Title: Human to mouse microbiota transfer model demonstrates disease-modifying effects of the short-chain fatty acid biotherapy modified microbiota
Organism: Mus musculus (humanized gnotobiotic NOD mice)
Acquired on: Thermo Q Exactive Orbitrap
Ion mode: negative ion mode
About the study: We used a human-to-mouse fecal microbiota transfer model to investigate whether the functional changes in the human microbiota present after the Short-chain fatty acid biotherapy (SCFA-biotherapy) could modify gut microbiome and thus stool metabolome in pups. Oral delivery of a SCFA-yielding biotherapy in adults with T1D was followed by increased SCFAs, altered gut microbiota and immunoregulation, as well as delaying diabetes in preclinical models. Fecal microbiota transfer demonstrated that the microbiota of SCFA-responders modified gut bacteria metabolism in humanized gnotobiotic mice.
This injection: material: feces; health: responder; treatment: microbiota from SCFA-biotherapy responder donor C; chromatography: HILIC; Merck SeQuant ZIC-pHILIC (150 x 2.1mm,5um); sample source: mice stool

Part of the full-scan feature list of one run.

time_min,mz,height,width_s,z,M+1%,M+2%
7.90,431.119,1.4e7,18,-,-,-
7.90,119.050,6.5e6,12,1,9,-
7.90,173.045,6.0e6,34,-,-,-
7.91,121.066,1.3e7,13,1,8,-
7.93,239.056,6.9e6,17,1,12,-
7.93,122.025,5.9e6,15,1,9,-
7.93,270.070,4.6e6,16,-,-,-
7.96,181.017,3.6e6,15,-,-,-
7.96,432.122,2.8e6,18,-,-,-
7.99,301.056,2.8e6,15,-,-,-
8.02,331.118,8.8e6,20,1,22,-
8.02,228.088,3.6e6,37,1,12,-
8.03,226.072,1.2e7,21,-,-,-
8.06,190.051,1.6e8,15,1,11,1
8.06,146.061,9.7e6,14,-,-,-
8.06,298.069,3.1e6,96,-,-,-
8.06,272.077,2.9e6,21,-,-,-
8.08,229.072,1.3e7,24,1,10,3
8.11,304.614,4.0e6,17,2,37,-
8.12,215.056,7.6e6,26,-,-,-
8.15,613.388,3.2e6,27,1,41,14
8.17,216.087,6.7e6,41,-,-,-
8.17,264.087,6.0e6,17,-,-,-
8.18,224.056,1.3e7,21,1,10,-
8.18,156.067,7.9e6,49,1,9,-
8.23,196.061,6.1e6,15,1,11,-
8.29,333.134,4.5e6,18,1,23,-
8.32,161.045,4.1e7,19,1,7,-
8.37,165.056,2.8e7,15,1,8,-
8.37,204.066,1.5e7,15,-,-,-
8.44,159.030,7.5e6,15,1,8,-
8.46,184.061,5.5e6,28,-,-,-
8.46,259.082,4.1e6,30,1,11,-
8.46,218.103,3.0e6,44,1,13,-
8.52,179.035,2.9e6,19,-,-,-
8.53,236.056,2.7e7,15,1,13,1
8.55,171.030,8.0e6,15,1,8,-
8.55,254.067,3.9e6,50,-,-,-
8.56,182.046,3.4e6,17,1,10,-
8.62,188.035,1.9e7,16,1,14,1
8.62,231.051,8.9e6,18,1,10,-
8.62,144.045,5.4e6,17,1,12,-
8.62,373.177,3.3e6,19,-,-,-
8.65,199.061,1.0e7,24,-,-,-
8.70,164.986,9.7e6,14,1,5,5
8.70,234.044,7.3e6,14,1,9,-
8.77,177.023,5.3e6,20,1,7,-
8.80,87.009,3.8e6,22,-,-,-
8.82,124.040,3.6e6,128,1,9,-
8.85,153.019,1.2e7,15,1,8,-
8.86,428.085,3.0e6,19,2,44,-
8.88,161.045,5.1e7,21,1,7,1
8.88,220.101,7.6e6,15,1,10,6
8.88,181.050,7.0e6,15,1,10,-
8.88,168.066,5.1e6,16,-,-,-
8.90,163.061,1.1e7,26,1,8,-
8.94,173.082,5.0e6,35,-,-,-
8.96,183.066,3.1e6,17,-,-,-
8.97,225.007,1.1e7,21,1,7,4
9.09,206.997,2.3e7,15,1,7,4
9.09,228.033,1.4e7,20,-,-,-
9.09,177.040,5.2e6,15,-,-,-
9.12,330.114,2.9e6,22,-,-,-
9.29,182.046,2.8e6,16,1,9,-
9.32,597.145,3.8e6,46,-,-,-
9.34,251.078,9.6e6,14,1,10,3
9.35,431.119,6.6e6,23,1,22,5
9.37,166.018,1.2e7,17,1,5,6
9.40,243.124,3.7e6,19,-,-,-
9.40,199.061,2.9e6,26,1,13,-
9.41,110.976,3.4e6,16,-,-,-
9.41,212.056,3.3e6,23,-,-,-
9.43,276.073,2.8e6,17,1,12,-
9.44,307.082,6.6e6,16,1,15,-
9.49,172.061,9.4e6,40,-,-,-
9.52,181.050,3.5e7,15,1,10,1
9.52,159.030,6.0e6,17,1,6,-
9.53,196.028,4.1e6,15,1,7,6
9.58,185.045,1.0e7,21,1,10,-
9.64,329.103,4.2e6,15,1,23,-
9.68,254.067,1.5e7,21,1,13,-
9.70,245.093,3.1e6,16,-,-,-
9.76,154.051,1.0e7,17,1,8,-
9.76,215.056,6.1e6,25,1,7,8
9.76,216.051,4.6e6,18,1,11,-
9.76,272.077,3.2e6,67,-,-,-
9.76,398.074,2.9e6,46,2,39,-
9.78,269.125,6.0e6,49,1,13,-
9.84,567.135,3.4e6,37,-,-,-
9.87,243.062,3.8e6,15,1,10,-
9.88,111.020,9.3e6,15,-,-,-
9.90,194.997,6.1e6,18,1,6,5
9.91,164.072,2.2e7,15,1,10,-
9.93,89.024,4.7e6,25,-,-,-
9.93,240.088,2.9e6,45,1,8,-
10.00,253.119,8.6e6,16,1,13,-
10.02,431.119,3.2e6,19,1,21,-
10.05,206.997,8.1e7,15,1,7,4
10.14,332.077,3.9e6,17,1,19,-
10.19,135.031,4.5e6,14,1,6,-
10.26,226.083,3.7e6,16,1,10,-
10.28,211.028,1.2e7,25,1,7,5
10.35,172.007,4.5e6,15,1,8,6
10.43,225.007,3.5e7,33,-,-,-
10.43,270.098,3.1e6,24,1,10,-
10.44,194.046,7.2e6,16,1,9,-
10.46,128.035,1.1e7,26,-,-,-
10.46,205.035,4.0e6,16,-,-,-
10.46,383.069,3.1e6,20,-,-,-
10.46,91.040,3.0e6,15,-,-,-
10.50,133.050,3.0e6,25,-,-,-
10.53,130.087,1.8e7,15,1,6,-
10.53,152.002,6.6e6,15,-,-,-
10.53,252.099,3.0e6,16,-,-,-
10.55,137.104,4.9e6,15,-,-,-
10.55,313.152,4.2e6,15,-,-,-
10.55,287.077,3.2e6,30,-,-,-
10.55,364.151,2.8e6,14,1,19,-
10.58,202.072,5.6e6,34,1,9,-
10.59,323.098,2.2e7,19,1,14,-
10.64,139.051,1.2e7,21,1,7,-
10.68,277.093,2.8e6,61,-,-,-
10.70,161.045,5.7e6,33,-,-,-
10.75,206.062,4.3e6,15,-,-,-
10.75,139.040,3.1e6,19,-,-,-
10.78,206.013,4.4e6,10,-,-,-
10.78,206.025,4.1e6,15,-,-,-
10.79,206.082,4.9e6,8,-,-,-
10.81,413.098,9.2e6,12,1,24,5
10.82,206.045,5.5e8,15,1,11,-
10.82,227.023,3.4e7,22,-,-,-
10.82,163.061,2.9e7,29,1,8,-
10.82,162.056,2.2e7,15,-,-,-
10.82,228.027,1.4e7,16,-,-,-
10.82,269.042,3.6e6,16,1,16,-
10.84,135.031,8.0e6,15,-,-,-
10.84,306.073,4.2e6,16,-,-,-
10.84,370.113,4.0e6,15,1,24,-
10.84,242.022,3.5e6,16,-,-,-
10.84,282.029,3.0e6,14,-,-,-
10.85,267.073,4.4e7,15,1,11,1
10.85,245.048,5.5e6,15,-,-,-
10.87,152.031,1.5e7,15,2,15,-
10.87,191.002,7.8e6,14,1,10,-
10.87,269.066,5.3e6,19,1,18,-
10.88,305.070,2.9e7,17,-,-,-
10.90,266.089,7.2e6,15,1,7,-
10.96,226.035,2.1e7,17,1,8,2
10.96,217.108,3.9e6,14,1,10,-
10.97,183.030,5.0e6,18,1,12,-
11.02,241.108,9.3e6,14,1,13,-
11.02,286.093,8.2e6,31,-,-,-
11.08,214.072,3.8e6,27,1,11,-
11.11,203.056,2.9e6,23,-,-,-
11.12,159.077,7.2e6,16,1,8,-
11.17,206.082,3.5e6,17,1,15,-
11.19,119.035,4.6e6,23,-,-,-
11.20,177.040,1.5e7,16,1,7,-
11.20,229.072,5.8e6,25,1,11,-
11.22,287.125,3.2e6,34,1,15,-
11.22,202.018,3.2e6,15,1,9,5
11.22,244.047,2.9e6,15,-,-,-
11.23,222.063,3.1e7,16,1,8,1
11.23,247.119,6.9e6,15,1,12,-
11.25,187.097,3.9e6,13,-,-,-
11.28,182.049,3.1e6,15,1,6,-
11.31,158.046,3.1e7,21,1,7,1
11.32,289.093,3.2e6,20,-,-,-
11.37,148.044,3.8e6,13,-,-,-
11.38,179.056,1.4e7,24,1,6,-
11.43,155.046,5.1e6,15,-,-,-
11.43,239.092,3.2e6,41,-,-,-
11.50,221.066,4.5e6,26,-,-,-
11.52,217.072,6.6e6,21,1,10,-
11.58,203.083,2.8e6,18,-,-,-
11.60,124.991,1.2e7,14,1,2,5
11.63,193.072,1.0e7,22,1,7,2
11.63,253.035,5.6e6,15,1,13,-
11.69,266.089,7.3e6,16,1,11,5
11.75,182.046,1.1e7,18,1,9,1
11.76,307.085,3.0e6,16,1,11,7
11.79,318.083,3.0e6,21,-,-,-
11.82,163.061,6.1e6,22,1,8,3
11.98,290.088,6.3e7,60,1,12,2
12.04,252.073,4.3e6,16,1,8,-
12.08,283.039,3.0e6,15,1,20,-
12.14,301.104,1.6e7,20,1,14,-
12.17,255.135,2.9e6,15,1,14,-
12.21,149.045,7.1e7,18,1,6,1
12.22,197.012,1.5e7,14,1,5,5
12.24,294.084,9.2e6,23,1,14,-
12.25,323.099,3.9e6,51,-,-,-
12.28,387.060,2.4e7,60,1,15,-
12.33,209.066,4.2e6,47,1,7,-
12.33,207.051,3.2e6,20,-,-,-
12.34,105.019,2.4e7,15,1,3,1
12.34,511.085,4.5e6,16,-,-,-
12.36,116.072,6.4e6,16,-,-,-
12.43,165.040,8.3e6,15,1,5,2
12.43,122.967,2.9e6,116,-,-,-
